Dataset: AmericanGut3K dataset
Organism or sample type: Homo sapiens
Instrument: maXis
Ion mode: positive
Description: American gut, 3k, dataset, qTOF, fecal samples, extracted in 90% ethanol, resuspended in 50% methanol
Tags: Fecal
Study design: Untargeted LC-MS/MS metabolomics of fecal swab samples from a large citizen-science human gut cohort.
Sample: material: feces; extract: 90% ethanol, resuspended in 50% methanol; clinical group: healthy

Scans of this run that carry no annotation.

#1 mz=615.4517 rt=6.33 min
89.0596, 44
133.0854, 48
177.1121, 23
227.2004, 999
228.2038, 159
597.4213, 145
598.4254, 56
615.4515, 153

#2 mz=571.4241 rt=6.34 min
89.0595, 40
133.0853, 32
227.2004, 999
228.2033, 139
553.3949, 137
554.3976, 41
571.4246, 85

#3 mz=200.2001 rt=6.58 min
84.0777, 153
95.0852, 80
98.1020, 103
121.0997, 85
153.9519, 70
200.2021, 999

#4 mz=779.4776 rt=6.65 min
123.1194, 17
133.0867, 19
147.0798, 13
227.1985, 120
228.2062, 59
229.2050, 12
285.2227, 15
305.2473, 13
325.2661, 17
543.3174, 13
585.3281, 12
723.3956, 23
724.3930, 13
775.4725, 24
775.5206, 102
776.4709, 35
776.5314, 36
777.4395, 22
777.4952, 46
777.6539, 13
777.9564, 14
779.4771, 999

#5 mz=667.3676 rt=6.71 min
89.0590, 92
133.0887, 47
177.1129, 47
205.1065, 57
227.2000, 902
228.2042, 130
255.2396, 44
307.2595, 60
325.2742, 124
427.2813, 94
487.3040, 70
488.3074, 52
547.3219, 150
548.3293, 61
605.3717, 35
607.3519, 172
608.3482, 47
641.4357, 39
664.3856, 66
664.4512, 41
665.3852, 283
667.3659, 999

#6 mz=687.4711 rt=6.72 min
89.0609, 24
133.0864, 30
227.2002, 999
228.2043, 131
253.2151, 22
687.4717, 226

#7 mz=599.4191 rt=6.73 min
89.0581, 34
133.0863, 65
177.1102, 35
227.2008, 999
228.2027, 167
255.2332, 43
299.2587, 56
553.3922, 48
596.8883, 20
599.4207, 270

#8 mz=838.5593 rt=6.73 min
89.0601, 159
133.0820, 84
175.0949, 119
177.1116, 84
185.1328, 89
247.2032, 271
291.2293, 274
565.3613, 97
598.3754, 87
599.3611, 119
659.3785, 131
717.4141, 139
719.3971, 174
720.3977, 87
777.4445, 94
779.4208, 114
780.4038, 114
834.5038, 98
835.4500, 112
835.5443, 280
836.4659, 93
838.5516, 999

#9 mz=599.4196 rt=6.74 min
89.0605, 20
177.1133, 40
227.2004, 999
228.2033, 201
255.2309, 26
553.3931, 37
581.3878, 29
599.4189, 332

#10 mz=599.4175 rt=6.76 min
89.0580, 28
133.0853, 38
177.1122, 23
205.1095, 21
227.2002, 999
228.2040, 161
255.2323, 38
553.3959, 32
554.4022, 22
597.4026, 25
599.4194, 321

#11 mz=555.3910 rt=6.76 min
89.0602, 25
133.0852, 39
227.2002, 999
228.2040, 148
255.2314, 78
493.2795, 23
509.3691, 43
553.2995, 70
555.3950, 108

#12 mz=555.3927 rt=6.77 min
89.0594, 30
133.0858, 27
227.2005, 999
228.2048, 134
255.2305, 62
509.3680, 39
537.3639, 20
553.2985, 66
553.3529, 31
555.3896, 159

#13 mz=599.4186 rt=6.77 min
89.0592, 22
133.0860, 24
227.2003, 999
228.2029, 175
255.2308, 20
599.4198, 188

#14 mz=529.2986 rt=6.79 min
89.0596, 70
117.0882, 26
133.0838, 47
170.8407, 20
177.1129, 49
210.1246, 26
221.1376, 21
227.2002, 46
255.2322, 365
256.2356, 105
275.1087, 22
293.2008, 20
303.1017, 75
457.2761, 157
483.2960, 24
509.3981, 35
510.4336, 24
522.3401, 38
522.8387, 21
526.3122, 29
526.4407, 30
529.2976, 999

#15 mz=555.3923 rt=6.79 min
227.1997, 999
228.2039, 133
229.2062, 28
255.2308, 50
257.2245, 29
509.3653, 23
553.2943, 37
553.3322, 25
555.3932, 140

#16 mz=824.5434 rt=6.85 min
255.2308, 40
256.2340, 22
257.2389, 21
595.3320, 21
820.5876, 33
821.5978, 16
824.5446, 999

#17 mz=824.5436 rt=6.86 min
255.2319, 33
256.2342, 39
257.2382, 16
595.3295, 25
820.5930, 33
821.5870, 17
824.5429, 999

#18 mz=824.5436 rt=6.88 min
255.2316, 42
256.2334, 27
595.3318, 20
820.5909, 32
821.5984, 16
824.5441, 999

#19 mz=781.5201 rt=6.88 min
779.5142, 999
781.5197, 110

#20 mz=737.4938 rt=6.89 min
735.4879, 999
737.4943, 114

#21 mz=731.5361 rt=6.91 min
89.0592, 54
133.0855, 56
177.1116, 21
255.2319, 999
256.2354, 160
713.5052, 71
714.5095, 28
731.5348, 209

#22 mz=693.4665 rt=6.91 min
691.4611, 999
693.4673, 102

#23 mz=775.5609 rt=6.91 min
89.0597, 57
133.0855, 52
177.1129, 26
255.2317, 999
256.2347, 158
757.5349, 39
775.5625, 168

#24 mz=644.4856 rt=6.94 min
89.0594, 37
133.0861, 48
255.2317, 999
256.2351, 170
419.2253, 20
625.4517, 125
626.4561, 40
642.4794, 447
644.4857, 34

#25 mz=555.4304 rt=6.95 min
89.0589, 28
133.0858, 41
255.2318, 999
256.2350, 180
537.4006, 172
538.4041, 52
555.4279, 68

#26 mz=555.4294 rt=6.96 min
89.0590, 33
133.0863, 28
255.2316, 999
256.2352, 180
537.4001, 173
538.4025, 51
555.4312, 74

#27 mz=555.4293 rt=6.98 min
89.0598, 27
133.0853, 29
255.2317, 999
256.2351, 176
537.3996, 162
538.4044, 55
555.4304, 68

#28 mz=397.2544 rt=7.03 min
83.0871, 59
90.0632, 68
95.0769, 52
157.0971, 80
195.1233, 125
199.0726, 59
235.1145, 75
274.7043, 45
299.1700, 54
337.2303, 42
352.9877, 52
363.3259, 52
379.2632, 78
379.3107, 139
395.3242, 40
397.2590, 999

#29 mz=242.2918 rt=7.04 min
85.1011, 999
99.1102, 206
123.1166, 288
169.1201, 206

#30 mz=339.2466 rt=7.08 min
189.0602, 55
219.1938, 46
228.1364, 41
269.1556, 93
322.3106, 67
337.2283, 67
339.2463, 999

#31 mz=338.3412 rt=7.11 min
123.1141, 543
125.0987, 565
133.0971, 435
138.1534, 869
175.1494, 717
181.1677, 869
184.8871, 978
191.1782, 695
196.8606, 500
209.1089, 652
222.2316, 391
223.1946, 348
234.2366, 435
273.1169, 413
295.8271, 478
321.3185, 999
322.3147, 413
331.1578, 890
336.2470, 608

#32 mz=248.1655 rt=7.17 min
83.0601, 35
123.8365, 64
124.0868, 999
125.0902, 209
148.0881, 52
149.0817, 33
165.1149, 35
170.1079, 46
206.1397, 108
207.1267, 48

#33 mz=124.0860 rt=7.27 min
123.0884, 42
124.0383, 224
124.0864, 999

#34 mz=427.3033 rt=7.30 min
84.0456, 95
89.0569, 76
120.0808, 114
121.0981, 89
135.1167, 70
136.0774, 79
161.1343, 63
164.1494, 73
166.0825, 63
188.1474, 60
243.2089, 63
345.3159, 51
370.6902, 70
379.3676, 63
381.2900, 105
425.2455, 51
425.2794, 181
425.3745, 51
427.3031, 999

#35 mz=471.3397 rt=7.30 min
81.0682, 490
95.0814, 372
178.1670, 352
203.1730, 607
224.1790, 626
227.2004, 823
234.2280, 666
235.1996, 450
237.2243, 626
277.1469, 470
281.1342, 372
291.2686, 470
297.2396, 431
307.2585, 588
339.2336, 568
393.2057, 588
409.4438, 333
413.3152, 333
416.6689, 607
416.7585, 411
469.2014, 921
469.3166, 999

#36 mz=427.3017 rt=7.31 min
95.0820, 117
109.1012, 77
123.1136, 80
143.0697, 80
182.1360, 67
261.2593, 90
274.7520, 74
310.7298, 124
315.3006, 94
323.2230, 90
324.3335, 70
336.3150, 74
339.2165, 80
351.2686, 84
371.7410, 94
405.8300, 60
409.9319, 57
425.3834, 57
427.3002, 999

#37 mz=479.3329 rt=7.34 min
85.1037, 186
89.0581, 162
131.0701, 117
133.0842, 54
177.1154, 102
183.2126, 78
202.1653, 48
228.1021, 75
255.2325, 108
269.2448, 207
283.1742, 57
283.2339, 84
283.2637, 357
350.2375, 69
415.0860, 54
464.3797, 54
475.0157, 48
479.3338, 999

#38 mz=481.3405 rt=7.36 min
89.0584, 257
95.0485, 28
107.0701, 31
124.0829, 101
133.0831, 187
155.0981, 29
177.1142, 118
178.1215, 36
197.2328, 32
219.1205, 28
223.1707, 28
238.0742, 27
255.2299, 43
269.2555, 28
283.2225, 84
283.2630, 999
284.2651, 154
285.2677, 29
305.2878, 31
407.7478, 28
479.3380, 129
479.3931, 62

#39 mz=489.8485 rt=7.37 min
77.0588, 38
89.0601, 91
90.0661, 39
95.0837, 85
133.0853, 127
143.0136, 42
166.0926, 49
171.1364, 109
177.1094, 57
206.1104, 37
210.1141, 34
219.2050, 59
239.2368, 56
240.2355, 45
255.2375, 73
276.1585, 34
283.2625, 999
284.2650, 239
329.2206, 41
333.1847, 49
471.2901, 35
488.3074, 61

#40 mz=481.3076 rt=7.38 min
87.0438, 40
89.0593, 185
90.0622, 20
95.0862, 20
131.0706, 28
133.0854, 206
177.1119, 145
221.1351, 39
265.1629, 32
283.2631, 863
284.2644, 203
479.3343, 46
481.3079, 999

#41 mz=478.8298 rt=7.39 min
85.1005, 21
89.0593, 166
95.0846, 28
123.1181, 21
124.0813, 23
133.0875, 125
134.0894, 24
139.1472, 23
171.1359, 26
177.1135, 78
239.2422, 21
265.1709, 21
269.2574, 22
283.1920, 41
283.2161, 27
283.2629, 999
284.2661, 222
285.2729, 38
359.3496, 22
362.2266, 24
415.2545, 24
470.3146, 23

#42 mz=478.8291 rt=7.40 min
81.0675, 25
83.0866, 35
85.1009, 39
89.0599, 169
98.9850, 30
115.0766, 25
124.0839, 31
133.0841, 98
166.0905, 39
171.1380, 31
177.1159, 48
232.1268, 33
239.2307, 51
262.1515, 28
283.2633, 999
284.2658, 221
329.1993, 22
334.1981, 21
351.2025, 44
390.2530, 22
459.2625, 22
470.3253, 39

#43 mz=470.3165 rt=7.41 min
85.0991, 22
89.0583, 45
95.0854, 37
133.0858, 107
144.0771, 45
151.1471, 36
177.1145, 60
188.1023, 30
199.0972, 30
239.2383, 96
283.2630, 999
284.2668, 143
391.1942, 20
397.2476, 39
470.3157, 89

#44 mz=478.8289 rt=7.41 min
81.0700, 37
83.0844, 23
89.0580, 175
95.0844, 38
111.0517, 27
127.1062, 23
133.0840, 80
146.0957, 51
171.1172, 32
177.1166, 68
199.1252, 31
221.1353, 25
239.2353, 59
255.2287, 117
283.2622, 999
284.2682, 100
285.2660, 26
313.9709, 28
358.6890, 32
413.2459, 24
470.3273, 39
470.8342, 53

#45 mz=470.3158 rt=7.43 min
81.0672, 39
85.1008, 39
89.0658, 43
95.0863, 57
109.0979, 41
121.0628, 36
134.0878, 36
166.0903, 58
173.0758, 31
175.0990, 37
210.1156, 34
235.9729, 31
239.1408, 41
239.2325, 73
283.2632, 999
284.2650, 100
293.2483, 32
319.1750, 40
351.2393, 31
453.3272, 32
468.1080, 33
470.3122, 128

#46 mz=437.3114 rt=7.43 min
87.0426, 59
89.0596, 203
90.0605, 49
95.0788, 35
98.9834, 283
99.1181, 57
107.0855, 32
109.1000, 47
123.1148, 31
133.0858, 135
135.1106, 35
177.1119, 44
210.9917, 35
215.1309, 28
221.1449, 33
239.2398, 38
240.2400, 60
283.2619, 999
284.2638, 92
309.1643, 33
377.2598, 85
435.3117, 66

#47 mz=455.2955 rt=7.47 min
89.0577, 27
93.0717, 28
95.0842, 23
121.0649, 40
133.0814, 34
133.1027, 40
171.1337, 31
178.1694, 43
208.0579, 41
227.2059, 31
239.2383, 81
264.1273, 33
277.1953, 55
283.2597, 124
285.2533, 59
324.1965, 42
381.4164, 31
396.7280, 34
397.1837, 30
448.8032, 27
453.3142, 76
455.2969, 999

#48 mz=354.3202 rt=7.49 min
77.0095, 116
95.0194, 99
95.0791, 65
97.1031, 93
99.0623, 57
103.0563, 59
109.1012, 141
111.1152, 122
123.1123, 96
147.0865, 62
153.1664, 82
179.1762, 59
285.2652, 68
297.2471, 127
303.2775, 68
311.2720, 79
313.2902, 306
314.2921, 74
331.3008, 999
332.3138, 99
351.3046, 62
354.3150, 275

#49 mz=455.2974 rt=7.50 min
83.0896, 61
98.9836, 40
147.1155, 40
180.9246, 61
205.2003, 55
217.0746, 63
273.2585, 63
279.1764, 59
283.2759, 50
307.2650, 61
327.2884, 48
375.2141, 34
393.3048, 48
421.2307, 36
453.3370, 73
455.3008, 999

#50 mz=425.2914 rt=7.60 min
107.0318, 34
151.0983, 28
283.2625, 37
305.2899, 46
380.7397, 36
425.2883, 999

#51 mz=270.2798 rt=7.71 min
85.1005, 63
86.8813, 45
99.1178, 40
156.0102, 23
158.1394, 32
203.8967, 29
254.2454, 30
270.2783, 999

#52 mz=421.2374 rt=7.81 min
83.0865, 58
133.0849, 83
195.1232, 94
227.2023, 102
240.1612, 80
284.2596, 47
321.1477, 314
336.3192, 66
378.3091, 116
405.2445, 77
419.0929, 77
419.3080, 85
421.2326, 999

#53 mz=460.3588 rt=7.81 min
111.1149, 64
123.1121, 133
124.9972, 71
125.1332, 64
149.1372, 79
165.1678, 62
177.0910, 74
193.2038, 69
195.1201, 74
214.1764, 81
270.2381, 66
297.2824, 271
309.2784, 999
310.2837, 197
311.2839, 190
312.2982, 64
335.2600, 69
341.3125, 76
379.3413, 84
383.3174, 89
385.3158, 74
443.3539, 118

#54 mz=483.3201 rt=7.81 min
351.2079, 27
481.2585, 20
481.3503, 999

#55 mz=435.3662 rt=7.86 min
87.0445, 75
98.9829, 999
171.0791, 50
215.9938, 52
229.0031, 86
253.1081, 50
265.1621, 36
267.1411, 34
267.1739, 151
268.1671, 48
282.1057, 38
313.3129, 71
321.2611, 71
333.1943, 101
353.2404, 77
375.2854, 52
416.3398, 48
428.7965, 48
433.2741, 59
433.3020, 59

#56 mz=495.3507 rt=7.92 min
80.0530, 23
85.1031, 23
87.0444, 30
89.0601, 225
111.0757, 26
131.0688, 45
133.0872, 309
171.1390, 44
177.1099, 228
199.1268, 58
219.1210, 27
221.1417, 62
227.2008, 36
261.1373, 24
267.2688, 45
284.2650, 30
311.2947, 999
312.2990, 259
313.2982, 62
327.1965, 30
353.2176, 31
426.2867, 24

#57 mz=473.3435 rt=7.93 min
89.0590, 156
98.1015, 51
117.0909, 101
133.0853, 251
137.0076, 48
155.1055, 71
171.1376, 212
172.1383, 57
173.1550, 80
177.1114, 221
203.8198, 54
227.1980, 152
228.2039, 69
263.1544, 48
267.2763, 56
283.2637, 194
311.2951, 999
312.2931, 140
324.3274, 74
406.6521, 51
441.2908, 50
470.3562, 75

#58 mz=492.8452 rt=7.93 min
81.0716, 48
89.0591, 321
123.1150, 51
124.0800, 73
133.0851, 196
137.1329, 34
143.1040, 45
155.1013, 55
171.1403, 89
177.1118, 204
200.1011, 32
221.1368, 98
227.2900, 38
267.2642, 68
283.2598, 55
297.2754, 86
298.2841, 43
311.2947, 999
312.2971, 310
315.3078, 31
484.8423, 50
491.3422, 51

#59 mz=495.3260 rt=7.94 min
85.1000, 28
87.0442, 22
89.0592, 132
102.0672, 43
124.0800, 22
133.0857, 197
134.0918, 21
155.0992, 56
171.1369, 34
177.1114, 126
199.1230, 38
221.1373, 39
222.1383, 22
243.1504, 25
267.2718, 44
283.2629, 25
311.2940, 874
312.2964, 240
313.3030, 55
484.3233, 20
493.3585, 32
495.3220, 999

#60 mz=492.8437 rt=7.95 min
87.0443, 23
89.0592, 285
90.0661, 49
95.0840, 31
133.0852, 172
155.1017, 39
171.1395, 29
177.0819, 24
177.1116, 149
178.0945, 21
178.1177, 36
199.1263, 25
221.1404, 59
227.2063, 28
265.1607, 28
283.1568, 24
298.2822, 38
310.9643, 25
311.2945, 999
312.2992, 241
475.0997, 26
485.3051, 43
